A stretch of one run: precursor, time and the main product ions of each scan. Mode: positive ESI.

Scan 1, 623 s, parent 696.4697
696.4717 100
693.5656 46
693.4671 35
385.2338 32
692.8078 28
693.1539 22
115.0712 19
417.2621 19
337.0959 16
386.8176 14
175.1352 14
247.1601 13
233.1712 12
692.7668 12

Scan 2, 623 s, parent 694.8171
691.4666 100
692.4614 64
691.7894 38
692.1251 26
692.7979 19
115.0751 17
99.0825 17
693.1241 16
285.8494 15
691.4071 14
117.0930 14
235.1562 13
692.0569 12
389.2512 11

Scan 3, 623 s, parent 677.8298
365.1370 100
337.1042 40
663.4490 28
117.0897 26
366.1394 22
447.2918 17
495.2675 17
563.3741 17
175.1311 16
438.2910 16
551.3257 13
186.1232 13
267.1800 12
496.3296 12

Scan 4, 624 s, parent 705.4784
365.1356 100
705.4806 91
687.1386 44
686.8130 39
687.4667 22
366.1407 20
117.0922 10
175.1331 9
244.1626 8
325.2134 8
703.5521 8
677.4420 8
255.1614 7
702.4907 7

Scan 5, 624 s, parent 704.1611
365.1371 100
686.8084 17
702.5408 15
687.1445 14
702.4960 11
701.3687 10
366.1364 10
701.5284 10
704.1699 9
99.0797 9
699.9825 9
679.4494 8
117.0921 8
687.4794 6

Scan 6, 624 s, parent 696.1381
696.1372 100
693.5670 61
692.4556 32
87.0445 24
694.5807 23
385.2384 22
247.8327 21
81.0287 20
693.4738 20
386.2346 18
313.2002 17
206.1399 14
99.0817 13
296.1926 13

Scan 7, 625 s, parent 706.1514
706.1472 100
365.1368 79
686.8040 34
687.1363 21
704.4886 17
687.4744 14
703.8196 14
704.1629 13
366.1405 10
117.0893 9
437.2794 5
267.1792 4
99.0783 4
115.0742 4

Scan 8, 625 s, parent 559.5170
559.5197 100
556.4454 3
242.2887 3
557.4473 2
493.6810 2
330.8539 2
518.4178 2
556.3760 2
195.1720 1
355.2971 1
198.0014 1
322.8015 1
427.2694 1
365.1434 1

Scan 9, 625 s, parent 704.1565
365.1371 100
366.1415 27
686.8046 18
704.1588 17
701.5032 14
702.5107 14
670.9601 11
619.4085 10
700.5715 10
313.2010 9
701.5698 9
157.1217 8
467.3008 8
700.4867 8

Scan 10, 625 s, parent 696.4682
696.4703 100
693.5636 54
117.0897 20
87.0453 17
186.1281 16
99.0782 14
257.1668 13
385.2482 13
227.8156 12
331.2123 11
233.1738 11
559.5139 11
416.3193 11
693.1542 11

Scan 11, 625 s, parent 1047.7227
1047.7272 100
1019.2202 30
1018.7097 21
1044.7479 15
1045.2577 14
1045.7495 14
1044.2510 12
1024.2062 12
1019.7172 7
1020.2283 7
386.2578 5
1024.7097 5
87.0437 5
960.6741 5

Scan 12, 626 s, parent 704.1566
365.1343 100
704.1515 17
87.0425 14
81.0290 12
702.1552 11
701.5326 11
366.1370 10
233.1758 10
621.4150 10
525.3505 9
267.1793 9
561.3576 9
371.2441 9
701.1597 9

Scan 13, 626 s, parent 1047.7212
1047.7236 100
1044.7355 24
1045.7512 14
1018.7199 13
1019.7054 12
1045.2505 12
1044.2356 9
1019.2031 7
1023.7256 4
175.1284 4
1023.6888 4
1020.2104 4
447.2867 4
1043.7136 4

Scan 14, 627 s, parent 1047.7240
1047.7188 100
1045.7524 17
1045.2323 15
1044.7207 14
1044.2419 11
1023.7042 8
1019.2297 7
1018.7001 7
87.0418 6
1019.7104 6
853.5832 4
203.1252 4
1024.1957 4
447.3024 3

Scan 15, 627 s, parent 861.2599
861.2629 100
857.6711 66
858.6736 46
859.6212 26
859.2743 10
117.0886 10
858.0790 9
583.3895 8
389.2464 7
525.3437 7
560.5051 6
795.5590 5
859.0493 5
559.5140 5

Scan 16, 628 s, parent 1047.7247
1047.7251 100
1044.7363 18
1045.7449 13
1044.2336 12
1045.2499 12
87.0433 7
1018.6974 5
447.2961 5
563.3910 4
795.5454 4
1024.6863 3
203.1280 3
1025.6924 3
853.5927 3

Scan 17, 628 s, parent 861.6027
861.5997 100
858.6679 63
857.6719 57
859.6172 24
559.5201 20
859.2867 17
859.6678 17
859.9498 13
467.3045 10
858.5791 9
554.3709 8
560.5120 8
495.3248 7
525.3556 7

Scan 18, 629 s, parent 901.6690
559.5182 100
560.5211 56
899.6339 30
899.9523 23
283.2619 20
898.6568 20
365.1389 19
898.3102 11
897.7497 10
900.1135 10
897.6435 8
561.5324 8
878.5977 8
897.6747 7

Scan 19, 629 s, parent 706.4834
706.4846 100
365.1324 17
704.4889 9
704.8319 8
704.1520 7
87.0435 6
366.1386 5
305.8723 4
117.0900 4
686.8019 4
679.4632 3
99.0790 3
703.8109 3
438.2842 3

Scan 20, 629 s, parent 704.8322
365.1343 100
704.8311 62
117.0905 50
563.3785 34
496.3344 33
679.4575 30
233.1707 29
447.2927 28
87.0428 27
81.0297 26
621.4179 23
99.0802 20
244.1640 20
267.1784 18

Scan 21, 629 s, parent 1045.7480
1045.7510 100
1044.2419 65
87.0430 39
1023.6990 24
99.0787 19
81.0287 18
853.5966 16
737.4971 15
1043.7581 15
1024.1942 14
1042.7697 14
679.4469 13
1042.2441 12
969.6586 11

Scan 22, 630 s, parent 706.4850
706.4853 100
365.1350 12
704.8296 10
704.4945 9
704.1492 7
703.8138 4
117.0909 4
87.0422 4
679.4576 3
175.1319 3
99.0799 3
186.1250 3
366.1378 3
621.4186 3

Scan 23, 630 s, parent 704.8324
365.1346 100
704.8273 63
87.0424 45
389.2492 42
505.3340 40
157.1216 33
186.1237 33
438.2788 32
366.1417 31
679.4584 31
99.0777 30
621.4164 28
496.3362 28
117.0899 27

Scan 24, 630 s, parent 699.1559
696.4779 100
81.0289 49
696.8096 45
696.1335 40
87.0427 39
117.0894 37
247.8315 32
559.5208 32
560.5131 30
215.1465 27
447.2928 25
438.2851 23
409.7673 23
99.0786 22

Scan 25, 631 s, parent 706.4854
706.4851 100
365.1342 12
704.4986 9
704.8297 8
703.8199 6
117.0907 4
704.1479 3
447.2996 3
186.1223 3
325.2175 3
496.3262 3
99.0787 3
87.0427 3
409.2649 3

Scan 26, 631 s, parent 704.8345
365.1366 100
117.0899 63
704.8275 62
81.0304 41
87.0429 33
467.3107 29
389.2553 26
331.2151 25
505.3336 24
679.4668 23
305.8716 20
447.2931 20
699.1597 20
496.3268 19

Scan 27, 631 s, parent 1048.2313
1048.2283 100
1046.7111 44
1045.2484 13
1045.7493 13
1046.2428 8
1044.7354 7
1044.2280 4
737.4946 3
87.0415 3
505.3342 3
853.5851 3
679.4542 2
796.5411 2
621.4183 2

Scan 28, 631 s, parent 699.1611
696.4676 100
117.0890 57
696.1371 51
438.2863 48
696.8076 48
447.2892 44
175.1332 40
186.1288 38
505.3369 37
99.0799 36
409.2697 35
233.1750 34
559.5198 34
467.3163 32

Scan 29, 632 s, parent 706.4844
706.4863 100
704.8300 9
365.1350 8
704.4948 5
117.0904 4
703.8179 4
447.2935 3
186.1233 3
363.9166 3
679.4583 3
505.3336 3
267.1772 3
704.1567 3
366.1377 2

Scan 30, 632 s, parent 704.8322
365.1347 100
704.8344 57
467.3150 47
389.2506 46
325.2192 44
621.4244 44
505.3338 41
438.2909 41
447.2888 40
679.4586 37
267.1791 32
305.8712 29
157.1217 28
409.2664 27

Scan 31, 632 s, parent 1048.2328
1048.2333 100
1046.7098 33
1045.2493 13
1045.7477 11
1046.2584 11
1044.7335 6
1044.2334 5
795.5524 3
853.5906 3
87.0411 2
1024.7117 2
679.4623 2
117.0908 2
737.4985 1

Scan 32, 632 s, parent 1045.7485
1045.7544 100
1044.2341 41
621.4220 22
87.0420 17
737.4958 16
853.5949 12
679.4633 12
563.3761 12
738.5110 10
911.6293 10
186.1217 9
1023.7061 9
505.3379 9
1042.7747 8

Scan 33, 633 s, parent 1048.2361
1048.2341 100
1046.7113 25
1045.7518 14
1045.2523 13
1046.2557 9
1044.7285 7
1044.2268 5
795.5478 2
737.5018 2
117.0902 2
853.5894 2
679.4760 2
621.4175 2
679.4432 2

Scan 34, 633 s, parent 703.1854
117.0907 100
267.1769 84
365.1352 82
438.2898 75
679.4593 66
175.1322 63
87.0430 62
186.1227 59
699.4810 57
389.2523 56
325.2223 50
447.2962 48
380.2449 48
699.9811 46

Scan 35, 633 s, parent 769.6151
769.6160 100
101.0692 12
766.6188 5
767.6027 5
487.3051 4
706.1384 4
765.6738 4
365.1369 4
766.6540 4
766.4969 3
765.6032 3
283.2600 3
447.2880 3
719.4864 3

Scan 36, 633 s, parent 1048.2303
1048.2330 100
1046.7134 19
1045.7583 12
1045.2485 12
1046.2578 9
1044.7301 4
1044.2302 3
853.5904 2
679.4634 2
87.0417 2
737.5003 2
1046.6180 1
795.5466 1
738.5153 1

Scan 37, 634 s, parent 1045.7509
1045.7548 100
679.4699 27
1044.2308 24
621.4073 22
795.5381 21
737.4980 21
505.3304 17
911.6230 17
853.5753 14
563.3747 14
117.0906 14
738.5055 13
854.5873 12
1024.7173 11

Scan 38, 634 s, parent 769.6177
769.6185 100
767.5820 7
767.6212 5
766.6036 4
765.5978 3
284.2705 3
767.4068 3
706.4810 3
101.0686 2
487.3061 2
767.4885 2
447.2925 2
443.0287 2
766.5439 2

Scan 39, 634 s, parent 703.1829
117.0899 100
505.3362 99
305.8702 88
563.3738 85
679.4574 83
496.3300 82
99.0801 73
467.3091 72
365.1369 71
447.2926 69
186.1240 67
389.2483 59
267.1748 59
680.4647 54

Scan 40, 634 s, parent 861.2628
861.2631 100
857.6675 37
858.6747 32
859.6132 22
859.2770 16
859.6727 7
853.5901 6
737.5015 5
583.4026 5
554.3742 4
157.1193 3
157.1050 3
363.9202 3
859.5244 3

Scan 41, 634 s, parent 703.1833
447.2931 100
365.1355 92
621.4168 86
389.2528 85
563.3799 73
117.0890 69
186.1246 68
267.1763 68
99.0805 66
679.4594 65
699.4810 65
233.1740 63
467.3100 59
409.2652 58

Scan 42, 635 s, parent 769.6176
769.6146 100
767.6037 6
767.5159 3
284.2560 2
765.6551 2
255.1340 2
767.7725 2
244.1625 2
283.2616 2
706.4976 2
458.6661 2
753.5399 2
766.6122 2
365.0955 2

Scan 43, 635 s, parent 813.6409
813.6425 100
283.2616 5
87.0417 4
810.6428 3
706.1514 3
811.8432 3
284.2691 3
811.5753 3
809.6867 3
793.0372 3
99.0803 3
215.1398 2
745.5944 2
810.7042 2

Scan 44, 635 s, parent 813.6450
813.6435 100
811.6064 4
283.2633 4
87.0431 3
809.6955 3
812.0632 3
153.1369 3
809.5490 3
811.5436 3
706.1436 2
706.4981 2
115.0748 2
810.7044 2
810.0910 2

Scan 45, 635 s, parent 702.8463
679.4616 100
447.2961 80
621.4175 80
467.3117 73
699.4846 67
117.0894 66
247.8296 65
505.3362 62
305.8725 58
175.1316 58
438.2897 56
365.1342 52
233.1759 48
99.0786 45

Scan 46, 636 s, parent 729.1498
685.4349 100
706.1552 63
706.4849 59
726.5901 53
706.8213 48
686.4435 47
725.5896 45
727.4827 25
707.1516 14
687.4413 12
725.4874 12
725.5253 11
726.5352 10
337.1058 8

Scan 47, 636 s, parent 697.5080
496.3299 100
117.0900 73
438.2892 64
505.3350 63
244.1672 51
467.3108 51
447.2989 48
99.0785 43
554.3740 42
247.8266 38
583.3966 38
467.8184 37
559.5180 35
679.4747 33

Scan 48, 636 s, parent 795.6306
795.6376 100
793.4948 40
793.5593 10
706.4778 8
706.1450 8
244.1691 6
157.1026 5
310.2800 5
485.2930 5
792.5544 4
511.3576 4
130.0955 4
661.4595 4
513.3655 3

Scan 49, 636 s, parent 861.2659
861.2682 100
857.6691 37
859.6170 25
858.6758 18
859.2824 11
157.1219 7
857.5917 7
447.2936 5
858.5964 5
795.5323 5
496.3282 5
854.5989 4
853.5586 4
796.5437 3

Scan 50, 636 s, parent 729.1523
685.4331 100
706.4866 74
706.8173 58
726.5949 56
725.5934 55
706.1497 50
686.4397 49
707.1641 22
725.8234 21
727.5946 17
725.5022 16
727.4721 16
687.4456 15
727.5352 14

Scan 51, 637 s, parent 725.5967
725.5913 100
685.4375 84
706.1502 52
686.4367 51
706.4881 50
706.8209 33
707.1583 18
707.4921 9
200.1219 8
687.4316 8
175.1309 7
87.0430 6
525.3419 6
723.5474 6

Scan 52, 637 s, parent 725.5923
725.5897 100
685.4355 73
686.4370 52
706.4838 46
706.8242 36
706.1514 30
723.5792 13
707.1544 11
723.5129 11
687.4370 9
583.9093 9
551.3348 7
87.0439 6
117.0860 6

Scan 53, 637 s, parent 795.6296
795.6355 100
793.4962 37
793.2122 5
310.2876 5
747.4986 4
791.6438 4
755.0186 4
792.6373 4
485.2899 3
792.5316 3
793.6956 3
792.0518 3
130.0941 3
496.3197 3

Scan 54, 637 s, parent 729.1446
685.4392 100
725.5938 79
706.1536 68
706.4890 64
726.5988 49
686.4404 43
706.8255 37
727.4719 32
727.5878 26
725.4852 25
707.1515 24
725.8304 23
687.4500 14
707.4855 12

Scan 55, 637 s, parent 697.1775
409.2678 100
438.2868 84
175.1333 74
117.0907 68
467.3080 66
496.3292 56
244.1684 54
389.2505 52
380.2495 52
186.1232 48
554.3688 48
679.4589 48
99.0808 46
87.0428 46

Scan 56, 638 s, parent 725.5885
725.5898 100
685.4374 50
706.4833 41
706.1508 34
686.4339 27
706.8171 20
707.1597 15
723.5601 6
723.8392 5
588.5464 5
685.3366 5
87.0435 4
175.1344 4
687.4315 4

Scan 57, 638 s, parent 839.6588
839.6565 100
310.2818 9
836.5573 7
836.0714 6
837.5891 6
836.7092 5
664.6323 5
706.4756 5
706.1395 5
837.7281 4
233.1775 4
309.2740 4
682.6465 4
837.6727 4

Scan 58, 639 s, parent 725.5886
725.5889 100
685.4363 51
706.4835 32
706.1531 30
706.8190 19
686.4423 14
687.4436 8
723.5801 7
723.4614 6
87.0422 6
723.5049 6
707.1448 6
588.5389 4
707.4737 4

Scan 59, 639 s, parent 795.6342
795.6276 100
793.4926 40
706.8132 9
706.1568 8
792.0223 6
310.2856 6
315.1910 6
747.5014 5
309.2785 5
792.5366 5
758.0173 5
791.6705 5
706.4857 4
793.6249 4

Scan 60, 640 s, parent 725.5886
725.5879 100
685.4341 38
706.4828 25
686.4321 18
706.8192 16
706.1579 16
723.8457 9
723.5137 8
707.1516 6
87.0405 4
117.0863 4
687.4510 4
722.5295 3
441.3010 3

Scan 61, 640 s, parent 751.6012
751.6043 100
749.8405 36
749.4990 28
706.8222 14
748.5154 14
706.4955 13
749.5897 10
726.4860 6
748.1845 6
749.7402 6
117.0923 6
706.1535 6
310.2736 5
706.9632 5

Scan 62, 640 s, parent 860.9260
860.9332 100
859.2740 20
857.6625 19
858.6755 9
853.6018 7
525.8655 5
389.2559 5
858.2955 5
641.4388 4
737.4960 4
380.2486 4
795.5411 4
853.9303 4
87.0420 4

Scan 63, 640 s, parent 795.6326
795.6344 100
793.4988 32
706.1446 9
706.4955 6
793.6247 6
791.5180 5
793.6915 5
337.0952 5
747.4933 5
793.0503 5
309.2698 4
792.0380 4
792.5390 4
485.2780 4

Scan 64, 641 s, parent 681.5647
365.1352 100
681.5609 45
337.1023 40
366.1398 18
338.1079 10
678.4163 9
495.2662 5
679.5641 5
663.4417 5
365.0723 4
551.3300 4
369.2312 4
287.0860 3
664.4424 3

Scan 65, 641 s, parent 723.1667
685.4305 100
723.1616 59
686.4394 35
283.2626 28
721.5081 26
706.4858 24
720.6187 19
706.1367 17
719.5977 14
721.6239 13
720.4854 10
687.4570 9
337.1142 9
186.1227 9

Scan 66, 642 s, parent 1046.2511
1046.2556 100
87.0422 34
853.5853 34
99.0787 33
737.5007 33
117.0914 29
679.4609 28
175.1307 27
795.5474 27
233.1742 27
186.1229 27
621.4136 26
969.6711 24
302.2050 19

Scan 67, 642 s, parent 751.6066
751.6062 100
749.5037 24
749.8262 17
706.8133 11
706.1431 9
706.4755 9
748.5012 8
725.1655 7
748.1750 6
748.5381 6
749.5864 5
725.4799 5
707.1605 4
725.8230 4

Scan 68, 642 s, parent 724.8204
724.8228 100
685.4332 45
706.1497 32
723.1639 30
706.4857 25
706.8224 19
87.0417 15
721.5028 15
686.4345 14
707.1483 11
687.4444 10
722.4987 8
233.1759 6
117.0892 5

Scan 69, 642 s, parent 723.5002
685.4338 100
283.2625 60
723.4964 43
87.0426 35
706.1541 33
721.5189 33
686.4331 30
706.4789 24
721.5840 21
200.1182 19
720.6270 18
680.4517 18
721.6522 16
719.9926 16

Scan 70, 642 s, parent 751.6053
751.6071 100
749.8372 13
749.5065 13
749.4647 6
725.4799 6
706.1554 6
706.8209 6
748.4936 5
726.1501 5
706.5013 5
749.0266 4
329.8793 4
707.1496 4
505.3507 4

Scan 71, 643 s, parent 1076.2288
1076.2289 100
1074.2614 20
1073.7587 16
1047.7406 14
1048.2312 14
87.0418 11
1073.2377 9
1048.7163 5
117.0924 5
1052.7173 4
233.1743 3
1053.7280 3
390.2874 3
261.1680 3

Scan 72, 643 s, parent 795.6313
795.6317 100
793.4875 25
791.6880 4
791.5467 4
706.8203 4
485.2912 3
311.2915 3
306.2156 3
505.3278 2
513.3688 2
747.4891 2
483.2641 2
639.9834 2
792.5282 2

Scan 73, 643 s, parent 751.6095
751.6033 100
749.4971 9
725.4901 8
749.8469 8
749.5680 6
725.8335 6
706.4802 5
706.8274 5
725.1661 5
749.0236 5
725.1406 5
748.5208 4
726.1508 3
748.4703 3

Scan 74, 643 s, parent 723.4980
685.4343 100
283.2632 53
723.5088 42
117.0894 32
686.4427 30
87.0439 24
720.6163 19
284.2623 17
721.6246 17
721.4924 15
466.3253 14
233.1699 13
663.4506 13
706.1565 13

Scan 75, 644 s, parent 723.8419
685.4360 100
723.8356 52
283.2615 42
706.1534 32
686.4341 32
720.6323 31
706.4825 30
721.4961 26
87.0412 20
258.1654 14
721.8602 13
721.6489 13
284.2708 12
722.1884 10

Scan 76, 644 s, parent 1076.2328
1076.2318 100
1073.7460 16
1073.2358 11
1047.7162 10
1074.2703 9
87.0445 8
1053.2429 7
1048.2520 6
1053.7238 5
1052.7209 4
1054.2297 3
1048.7272 3
200.1198 2
750.1006 2

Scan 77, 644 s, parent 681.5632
365.1339 100
681.5648 85
337.1030 69
366.1394 23
678.4041 10
495.2728 9
338.1079 9
663.4592 8
679.4600 7
551.3161 6
367.1376 6
81.0311 4
607.3835 4
371.2566 4

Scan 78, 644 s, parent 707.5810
365.1345 100
707.5801 82
705.1630 51
704.8275 47
438.2871 38
117.0893 38
496.3293 38
704.4910 35
186.1226 33
525.3456 30
679.4628 30
705.4825 30
305.8733 27
447.2894 27

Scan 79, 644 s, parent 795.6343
795.6318 100
793.4976 33
792.5068 5
337.0981 4
748.4753 4
117.0895 4
485.2925 4
792.5407 4
130.0967 3
325.8246 3
747.4732 3
749.4996 3
793.6036 3
309.2816 3

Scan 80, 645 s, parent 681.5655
365.1352 100
681.5636 95
337.1067 35
366.1383 22
663.4473 12
678.4125 11
338.1022 6
678.4765 4
679.5476 4
679.4680 4
664.4628 4
607.3947 3
679.4041 3
367.1441 3

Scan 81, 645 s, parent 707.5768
365.1354 100
707.5811 69
704.5009 44
704.8359 43
679.4633 34
705.1650 29
705.8115 28
705.4790 27
409.2662 24
366.1383 24
447.2908 22
496.3287 21
389.2573 21
99.0790 18

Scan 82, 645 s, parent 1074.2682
1074.2562 100
87.0432 51
1053.7269 35
1052.7205 28
1070.7759 16
1047.7278 15
1072.2388 15
1023.6168 13
1070.2192 12
203.1275 12
1053.2238 12
1072.7330 12
1071.7528 11
1069.7328 11

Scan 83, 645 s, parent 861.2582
861.2623 100
859.6179 22
859.2731 15
857.6741 8
554.3713 6
525.3500 6
496.3265 5
679.4529 5
525.8586 5
858.5956 4
622.4374 4
175.1321 4
857.6161 4
858.6487 4

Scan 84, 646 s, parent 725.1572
725.1562 100
685.4338 36
723.4999 22
686.4460 18
723.1627 17
706.4965 10
87.0440 9
283.2643 8
706.1527 7
325.2132 7
200.1203 7
117.0893 7
718.1770 6
273.1953 5

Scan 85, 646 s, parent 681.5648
681.5610 100
365.1357 90
337.1061 44
366.1379 16
678.4164 13
338.1069 10
679.4531 6
679.4086 6
664.4736 4
679.4873 4
679.5414 4
495.2699 4
339.1089 3
343.9690 3

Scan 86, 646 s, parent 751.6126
751.6069 100
725.8409 11
725.1553 8
748.4997 7
749.5043 7
726.1732 6
749.8399 6
725.4968 6
749.5652 5
749.0157 4
706.1556 3
310.2747 3
749.6271 3
447.2969 3

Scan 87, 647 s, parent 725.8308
725.8312 100
685.4372 20
723.5007 15
724.1759 13
723.8372 13
723.1601 12
87.0432 9
706.1525 7
686.4416 7
99.0798 6
706.4909 4
117.0919 4
175.1351 4
706.8170 3

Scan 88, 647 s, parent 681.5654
681.5628 100
365.1370 69
337.1030 31
366.1407 17
678.4119 7
679.4755 6
338.1043 6
367.1424 4
663.4446 3
679.5518 2
607.4034 2
365.2008 2
641.4286 2
551.3297 2

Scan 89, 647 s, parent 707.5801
707.5800 100
365.1370 58
705.1707 22
705.8336 19
704.5009 19
366.1403 19
117.0886 19
679.4603 17
705.4601 15
99.0772 15
705.4899 14
563.3751 14
704.8511 14
81.0288 13

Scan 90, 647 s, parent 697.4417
629.4573 100
697.4387 97
233.0766 69
630.4542 57
267.1753 45
247.8283 31
467.8127 31
293.1966 30
389.2501 30
99.0766 30
438.2984 24
123.0814 22
286.8586 21
305.8637 21

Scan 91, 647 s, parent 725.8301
725.8329 100
685.4386 18
724.1821 12
723.5037 11
723.1627 10
723.8441 8
87.0414 7
686.4410 7
706.4828 4
325.2197 4
117.0897 3
687.4435 3
706.1505 3
679.4628 3

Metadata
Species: Homo sapiens
Acquired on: maXis
Material: feces
Data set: Danone fermentation study
Repository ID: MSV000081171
